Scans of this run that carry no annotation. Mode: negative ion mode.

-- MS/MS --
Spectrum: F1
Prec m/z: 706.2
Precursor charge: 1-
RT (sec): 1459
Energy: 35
|mass|norm. int.|
|:---|:---|
|616.0|100|
|543.8|7|
|526.2|23|
|525.4|5|
|379.1|21|
|349.1|5|

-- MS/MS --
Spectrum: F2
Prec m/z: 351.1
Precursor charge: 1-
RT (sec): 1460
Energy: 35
|mass|norm. int.|
|:---|:---|
|323.1|5|
|320.1|4|
|305.1|100|

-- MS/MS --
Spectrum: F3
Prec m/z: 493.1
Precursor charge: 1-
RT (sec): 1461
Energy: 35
|mass|norm. int.|
|:---|:---|
|331.0|12|
|313.1|100|
|271.1|35|

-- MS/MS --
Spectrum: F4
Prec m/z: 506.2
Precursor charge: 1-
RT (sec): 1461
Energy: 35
|mass|norm. int.|
|:---|:---|
|489.4|29|
|461.1|100|
|417.4|27|
|416.4|24|
|387.1|28|
|371.1|19|
|345.0|24|
|327.2|75|
|326.0|31|
|231.1|22|

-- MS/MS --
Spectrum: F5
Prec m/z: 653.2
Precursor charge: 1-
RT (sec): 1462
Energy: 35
|mass|norm. int.|
|:---|:---|
|634.6|12|
|563.5|9|
|557.3|4|
|473.3|6|
|365.2|5|
|326.1|100|
|308.2|4|
|278.2|22|
|236.1|21|

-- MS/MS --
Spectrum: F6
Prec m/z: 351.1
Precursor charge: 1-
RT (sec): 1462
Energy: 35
|mass|norm. int.|
|:---|:---|
|323.2|5|
|320.1|7|
|305.0|100|

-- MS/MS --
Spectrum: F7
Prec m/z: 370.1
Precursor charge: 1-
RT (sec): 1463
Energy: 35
|mass|norm. int.|
|:---|:---|
|350.2|5|
|324.1|100|
|323.2|30|

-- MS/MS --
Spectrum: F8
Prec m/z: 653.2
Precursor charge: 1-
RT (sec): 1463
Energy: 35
|mass|norm. int.|
|:---|:---|
|635.1|16|
|609.1|5|
|563.2|5|
|493.3|10|
|326.1|100|
|309.1|9|
|278.1|14|
|236.0|15|

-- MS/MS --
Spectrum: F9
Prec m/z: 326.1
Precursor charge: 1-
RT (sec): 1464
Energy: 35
|mass|norm. int.|
|:---|:---|
|309.1|14|
|281.1|11|
|279.1|77|
|278.1|5|
|267.2|6|
|237.0|100|
|236.1|35|
|207.1|13|
|165.0|24|
|164.1|16|

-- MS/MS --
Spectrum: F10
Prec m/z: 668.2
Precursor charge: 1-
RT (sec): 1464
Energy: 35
|mass|norm. int.|
|:---|:---|
|651.4|13|
|507.2|18|
|489.4|9|
|441.8|7|
|342.2|7|
|327.2|100|
|326.1|79|
|279.2|14|
|278.4|23|
|236.2|17|

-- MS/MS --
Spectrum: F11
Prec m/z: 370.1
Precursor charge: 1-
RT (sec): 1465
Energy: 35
|mass|norm. int.|
|:---|:---|
|350.2|8|
|324.1|100|
|323.1|16|

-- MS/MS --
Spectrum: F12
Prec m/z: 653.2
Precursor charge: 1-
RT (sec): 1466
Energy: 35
|mass|norm. int.|
|:---|:---|
|635.2|5|
|563.5|6|
|326.2|100|
|325.0|4|
|278.1|5|
|236.0|17|

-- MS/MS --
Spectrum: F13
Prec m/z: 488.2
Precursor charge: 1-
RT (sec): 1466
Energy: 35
|mass|norm. int.|
|:---|:---|
|470.3|16|
|398.2|54|
|308.2|100|
|290.3|13|
|264.1|14|
|246.0|28|
|236.1|15|
|186.2|13|
|174.1|21|
|164.0|20|

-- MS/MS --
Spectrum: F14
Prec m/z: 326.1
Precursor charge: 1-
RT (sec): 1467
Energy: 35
|mass|norm. int.|
|:---|:---|
|309.1|19|
|280.9|5|
|279.2|72|
|278.5|28|
|267.2|9|
|237.0|100|
|236.0|30|
|207.1|14|
|165.0|24|
|164.1|16|

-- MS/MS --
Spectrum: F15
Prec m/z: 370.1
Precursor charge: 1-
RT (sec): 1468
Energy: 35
|mass|norm. int.|
|:---|:---|
|350.1|8|
|324.1|100|
|323.1|19|

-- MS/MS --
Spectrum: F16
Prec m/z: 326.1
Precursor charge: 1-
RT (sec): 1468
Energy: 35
|mass|norm. int.|
|:---|:---|
|309.1|18|
|281.1|11|
|279.1|84|
|278.1|9|
|267.2|7|
|237.1|100|
|236.1|33|
|207.1|16|
|165.1|32|
|164.0|19|

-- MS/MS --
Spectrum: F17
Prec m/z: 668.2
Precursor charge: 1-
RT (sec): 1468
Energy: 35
|mass|norm. int.|
|:---|:---|
|651.4|10|
|642.4|7|
|623.1|14|
|579.3|14|
|578.5|16|
|349.3|11|
|327.1|98|
|326.1|100|
|237.2|12|
|236.1|38|

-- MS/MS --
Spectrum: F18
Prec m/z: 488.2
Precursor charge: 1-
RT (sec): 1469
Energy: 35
|mass|norm. int.|
|:---|:---|
|470.3|12|
|398.2|34|
|308.1|100|
|264.0|12|
|246.1|19|
|236.1|10|
|228.1|20|
|186.0|13|
|174.1|30|
|164.0|14|

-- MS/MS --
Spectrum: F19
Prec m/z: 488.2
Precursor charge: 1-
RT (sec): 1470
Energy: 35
|mass|norm. int.|
|:---|:---|
|398.2|51|
|308.1|100|
|264.0|13|
|248.1|9|
|246.0|36|
|236.1|7|
|228.1|24|
|186.2|9|
|174.1|43|
|164.0|10|

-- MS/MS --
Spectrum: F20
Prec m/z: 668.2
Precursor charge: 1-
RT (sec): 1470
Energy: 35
|mass|norm. int.|
|:---|:---|
|651.2|11|
|595.1|12|
|579.4|16|
|578.3|10|
|488.3|11|
|327.2|100|
|326.1|65|
|279.1|11|
|237.1|20|
|235.9|21|

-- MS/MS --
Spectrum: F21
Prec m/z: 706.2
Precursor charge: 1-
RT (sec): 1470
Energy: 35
|mass|norm. int.|
|:---|:---|
|617.1|63|
|616.1|100|
|544.0|7|
|527.2|26|
|526.2|28|
|380.1|7|
|379.1|25|
|349.2|5|

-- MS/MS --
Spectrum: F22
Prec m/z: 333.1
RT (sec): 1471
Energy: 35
|mass|norm. int.|
|:---|:---|
|287.1|100|

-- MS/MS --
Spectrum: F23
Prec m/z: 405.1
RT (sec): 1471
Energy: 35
|mass|norm. int.|
|:---|:---|
|387.3|53|
|384.9|19|
|361.2|50|
|359.1|100|
|345.4|30|
|315.1|27|
|311.1|20|
|272.3|32|
|253.9|23|
|224.9|29|

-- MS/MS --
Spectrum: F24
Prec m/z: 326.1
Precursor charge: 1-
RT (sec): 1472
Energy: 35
|mass|norm. int.|
|:---|:---|
|308.1|8|
|278.1|63|
|266.1|8|
|236.0|100|
|206.1|8|
|164.0|31|

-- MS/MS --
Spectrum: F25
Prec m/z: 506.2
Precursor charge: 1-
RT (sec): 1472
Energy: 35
|mass|norm. int.|
|:---|:---|
|416.2|6|
|415.1|11|
|326.1|100|
|278.0|6|
|236.0|19|
|164.1|5|

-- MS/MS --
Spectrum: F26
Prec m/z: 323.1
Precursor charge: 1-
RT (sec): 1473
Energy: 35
|mass|norm. int.|
|:---|:---|
|305.1|52|
|277.1|27|
|233.0|70|
|221.1|17|
|203.1|10|
|179.0|20|
|161.0|100|
|142.9|28|
|113.0|38|
|101.0|19|

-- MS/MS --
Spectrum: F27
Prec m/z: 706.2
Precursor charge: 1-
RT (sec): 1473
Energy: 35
|mass|norm. int.|
|:---|:---|
|617.1|61|
|616.1|100|
|544.1|8|
|527.2|26|
|526.1|20|
|380.2|6|
|379.1|22|

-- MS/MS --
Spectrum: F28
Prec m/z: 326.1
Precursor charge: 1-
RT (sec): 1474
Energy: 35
|mass|norm. int.|
|:---|:---|
|308.0|8|
|278.1|58|
|266.1|7|
|236.0|100|
|206.1|7|
|164.1|25|

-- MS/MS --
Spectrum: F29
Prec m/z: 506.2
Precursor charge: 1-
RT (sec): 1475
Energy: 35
|mass|norm. int.|
|:---|:---|
|488.1|6|
|473.6|4|
|415.3|8|
|343.2|7|
|326.0|100|
|278.0|9|
|236.0|21|
|164.0|12|

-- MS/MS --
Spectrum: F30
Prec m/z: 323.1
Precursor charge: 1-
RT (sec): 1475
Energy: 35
|mass|norm. int.|
|:---|:---|
|305.1|54|
|277.1|23|
|233.1|71|
|221.1|14|
|203.0|14|
|178.9|20|
|161.0|100|
|143.0|36|
|112.9|36|
|100.9|19|

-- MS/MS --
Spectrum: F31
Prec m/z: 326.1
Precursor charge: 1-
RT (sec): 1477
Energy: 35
|mass|norm. int.|
|:---|:---|
|308.0|7|
|278.2|60|
|266.2|7|
|236.0|100|
|206.1|8|
|164.1|29|

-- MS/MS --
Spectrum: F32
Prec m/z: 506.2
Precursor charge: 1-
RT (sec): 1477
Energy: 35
|mass|norm. int.|
|:---|:---|
|488.3|4|
|416.2|7|
|415.1|8|
|350.3|8|
|343.2|7|
|326.0|100|
|278.1|7|
|236.0|18|
|164.0|6|

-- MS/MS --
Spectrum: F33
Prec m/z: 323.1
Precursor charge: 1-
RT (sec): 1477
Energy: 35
|mass|norm. int.|
|:---|:---|
|305.1|50|
|277.1|28|
|233.0|75|
|221.1|16|
|203.0|11|
|179.0|22|
|160.9|100|
|142.9|34|
|113.0|30|
|100.9|23|

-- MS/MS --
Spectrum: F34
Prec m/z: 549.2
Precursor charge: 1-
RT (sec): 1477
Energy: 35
|mass|norm. int.|
|:---|:---|
|531.2|5|
|503.2|100|
|459.1|19|

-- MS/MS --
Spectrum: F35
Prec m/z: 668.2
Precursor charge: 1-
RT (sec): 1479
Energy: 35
|mass|norm. int.|
|:---|:---|
|326.1|100|
|278.2|13|
|236.0|26|

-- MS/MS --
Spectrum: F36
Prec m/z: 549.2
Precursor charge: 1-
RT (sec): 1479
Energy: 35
|mass|norm. int.|
|:---|:---|
|503.3|100|
|459.1|17|

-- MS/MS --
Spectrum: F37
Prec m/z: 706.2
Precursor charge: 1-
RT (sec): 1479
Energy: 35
|mass|norm. int.|
|:---|:---|
|616.0|100|
|543.9|10|
|526.1|31|
|379.1|25|
|349.1|4|

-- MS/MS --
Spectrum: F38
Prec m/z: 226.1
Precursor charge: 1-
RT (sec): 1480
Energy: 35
|mass|norm. int.|
|:---|:---|
|207.9|4|
|180.0|100|
|178.8|13|

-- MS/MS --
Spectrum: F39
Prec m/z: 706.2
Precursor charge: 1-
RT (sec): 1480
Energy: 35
|mass|norm. int.|
|:---|:---|
|617.1|100|
|616.1|94|
|545.1|6|
|544.2|7|
|527.2|42|
|526.1|29|
|380.1|8|
|379.0|25|
|349.0|5|

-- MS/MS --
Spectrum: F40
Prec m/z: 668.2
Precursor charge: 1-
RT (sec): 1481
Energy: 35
|mass|norm. int.|
|:---|:---|
|326.1|100|
|278.2|12|
|236.0|21|

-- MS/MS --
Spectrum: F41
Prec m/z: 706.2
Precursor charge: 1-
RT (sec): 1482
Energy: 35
|mass|norm. int.|
|:---|:---|
|616.0|100|
|544.1|7|
|526.0|27|
|379.0|23|

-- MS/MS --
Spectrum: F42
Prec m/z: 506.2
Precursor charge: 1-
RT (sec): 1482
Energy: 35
|mass|norm. int.|
|:---|:---|
|490.5|20|
|463.1|16|
|461.2|100|
|388.9|13|
|373.4|19|
|363.2|22|
|345.1|18|
|327.2|78|
|326.2|38|
|265.1|26|

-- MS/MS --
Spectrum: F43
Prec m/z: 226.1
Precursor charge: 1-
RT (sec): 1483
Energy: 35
|mass|norm. int.|
|:---|:---|
|182.0|7|
|179.9|100|
|178.9|28|

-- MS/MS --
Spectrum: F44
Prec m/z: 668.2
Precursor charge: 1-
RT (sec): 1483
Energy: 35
|mass|norm. int.|
|:---|:---|
|326.1|100|
|278.1|13|
|236.0|23|

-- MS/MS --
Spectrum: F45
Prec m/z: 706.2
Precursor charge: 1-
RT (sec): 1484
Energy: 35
|mass|norm. int.|
|:---|:---|
|616.0|100|
|543.9|7|
|526.1|29|
|379.1|26|
|349.1|4|

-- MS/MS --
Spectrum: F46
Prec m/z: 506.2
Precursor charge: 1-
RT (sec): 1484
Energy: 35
|mass|norm. int.|
|:---|:---|
|471.1|39|
|461.1|61|
|441.1|27|
|417.2|28|
|363.4|37|
|327.2|100|
|326.1|43|
|237.1|27|
|183.0|30|
|165.1|31|

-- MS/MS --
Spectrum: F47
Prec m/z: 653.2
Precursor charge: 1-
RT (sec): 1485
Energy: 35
|mass|norm. int.|
|:---|:---|
|637.5|15|
|636.2|16|
|572.9|13|
|564.4|59|
|493.1|28|
|462.7|39|
|327.1|64|
|326.1|100|
|313.6|22|
|236.3|23|

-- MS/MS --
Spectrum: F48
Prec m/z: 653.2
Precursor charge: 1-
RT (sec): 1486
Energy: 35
|mass|norm. int.|
|:---|:---|
|592.6|6|
|563.2|7|
|326.1|100|
|278.1|10|
|236.1|26|

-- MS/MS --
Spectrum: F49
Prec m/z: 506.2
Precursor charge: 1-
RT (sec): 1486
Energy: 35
|mass|norm. int.|
|:---|:---|
|497.8|36|
|489.4|32|
|478.0|14|
|461.2|72|
|453.1|16|
|417.2|56|
|327.2|100|
|326.2|62|
|323.0|16|
|236.3|17|

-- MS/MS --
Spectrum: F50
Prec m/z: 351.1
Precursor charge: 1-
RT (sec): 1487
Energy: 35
|mass|norm. int.|
|:---|:---|
|323.1|4|
|320.2|6|
|305.1|100|
|189.1|4|

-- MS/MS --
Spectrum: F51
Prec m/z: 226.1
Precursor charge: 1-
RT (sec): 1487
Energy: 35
|mass|norm. int.|
|:---|:---|
|180.0|100|
|179.1|28|

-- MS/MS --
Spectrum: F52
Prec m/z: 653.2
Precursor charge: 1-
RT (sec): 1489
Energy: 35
|mass|norm. int.|
|:---|:---|
|563.1|5|
|326.1|100|
|278.1|18|
|236.1|18|
|206.1|5|

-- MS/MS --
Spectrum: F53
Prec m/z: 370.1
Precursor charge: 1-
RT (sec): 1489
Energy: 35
|mass|norm. int.|
|:---|:---|
|350.1|10|
|324.2|100|
|323.2|46|

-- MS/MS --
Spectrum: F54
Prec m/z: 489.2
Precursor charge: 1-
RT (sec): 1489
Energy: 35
|mass|norm. int.|
|:---|:---|
|416.1|16|
|309.1|60|
|308.1|72|
|290.1|12|
|237.1|27|
|236.1|67|
|222.1|15|
|178.9|19|
|165.1|29|
|164.0|100|

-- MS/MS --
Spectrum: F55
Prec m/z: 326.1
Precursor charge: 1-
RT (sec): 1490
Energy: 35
|mass|norm. int.|
|:---|:---|
|309.1|16|
|279.1|86|
|266.9|10|
|237.1|100|
|236.0|26|
|207.1|17|
|206.0|5|
|165.1|24|
|163.9|17|

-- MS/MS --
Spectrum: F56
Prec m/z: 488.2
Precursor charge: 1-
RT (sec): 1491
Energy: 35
|mass|norm. int.|
|:---|:---|
|416.1|15|
|308.1|100|
|290.2|17|
|260.1|14|
|246.2|8|
|236.1|56|
|222.1|17|
|178.9|13|
|164.1|72|
|147.0|11|

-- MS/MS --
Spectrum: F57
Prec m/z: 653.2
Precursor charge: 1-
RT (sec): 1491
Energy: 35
|mass|norm. int.|
|:---|:---|
|401.4|5|
|326.1|100|
|278.0|17|
|236.2|14|

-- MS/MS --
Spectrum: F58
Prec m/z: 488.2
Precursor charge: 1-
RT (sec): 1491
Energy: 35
|mass|norm. int.|
|:---|:---|
|309.2|42|
|308.1|75|
|290.1|18|
|260.2|14|
|237.1|20|
|236.0|73|
|222.2|18|
|179.1|18|
|165.1|21|
|164.0|100|

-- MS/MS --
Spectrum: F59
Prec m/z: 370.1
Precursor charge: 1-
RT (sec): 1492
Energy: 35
|mass|norm. int.|
|:---|:---|
|350.1|8|
|324.2|100|
|323.2|17|

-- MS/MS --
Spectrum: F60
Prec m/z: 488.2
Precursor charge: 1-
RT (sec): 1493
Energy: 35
|mass|norm. int.|
|:---|:---|
|416.1|12|
|308.2|100|
|290.1|21|
|260.1|9|
|236.1|55|
|222.1|14|
|186.0|9|
|178.9|11|
|164.0|73|
|147.0|6|

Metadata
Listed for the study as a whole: food metagenome, blank sample
Mass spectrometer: LTQ-FT (Thermo Fisher Scientific)
Sample: food: Honey; organism: food metagenome
Title: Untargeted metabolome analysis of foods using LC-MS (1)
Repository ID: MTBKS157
